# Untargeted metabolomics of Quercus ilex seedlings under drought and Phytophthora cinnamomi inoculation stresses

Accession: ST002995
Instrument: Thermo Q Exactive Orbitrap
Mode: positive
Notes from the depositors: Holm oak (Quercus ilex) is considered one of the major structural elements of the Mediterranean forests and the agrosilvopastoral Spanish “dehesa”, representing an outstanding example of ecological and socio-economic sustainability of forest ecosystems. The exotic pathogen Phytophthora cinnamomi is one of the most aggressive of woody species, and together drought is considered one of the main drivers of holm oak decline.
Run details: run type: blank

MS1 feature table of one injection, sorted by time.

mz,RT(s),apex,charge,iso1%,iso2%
203.183,629,2.3e5,-,-,-
217.047,629,2.2e5,-,-,-
327.229,629,6.5e5,-,-,-
107.070,629,6.1e5,-,-,-
149.034,629,3.3e5,-,-,-
333.276,629,2.8e5,-,-,-
133.040,629,2.6e5,-,-,-
166.064,629,2.4e5,-,-,-
164.001,629,2.2e5,-,-,-
270.279,629,8.4e5,-,-,-
292.261,629,8.4e5,-,-,-
313.273,629,5.2e5,-,-,-
559.131,629,4.3e5,-,-,-
230.966,629,2.9e5,-,-,-
109.076,629,2.5e5,-,-,-
168.026,629,2.2e5,-,-,-
570.457,630,1.8e6,1,38,-
151.096,630,1.5e6,-,-,-
195.122,630,9.3e5,-,-,-
209.078,630,3.6e5,-,-,-
406.788,630,2.8e5,-,-,-
215.948,630,2.5e5,-,-,-
237.074,630,2.5e5,-,-,-
575.412,630,2.4e6,1,36,-
377.325,630,2.0e6,1,22,-
619.438,630,1.4e6,1,37,-
614.483,630,1.1e6,1,42,-
663.464,630,9.1e5,1,30,-
333.299,630,6.6e5,-,-,-
457.313,630,5.2e5,-,-,-
501.339,630,3.5e5,-,-,-
235.010,630,3.2e5,-,-,-
421.352,630,8.9e5,-,-,-
658.509,630,6.6e5,-,-,-
413.287,630,6.6e5,-,-,-
239.148,630,4.7e5,-,-,-
509.404,630,3.9e5,-,-,-
702.535,630,3.8e5,-,-,-
153.948,630,2.8e5,-,-,-
413.323,630,2.7e5,-,-,-
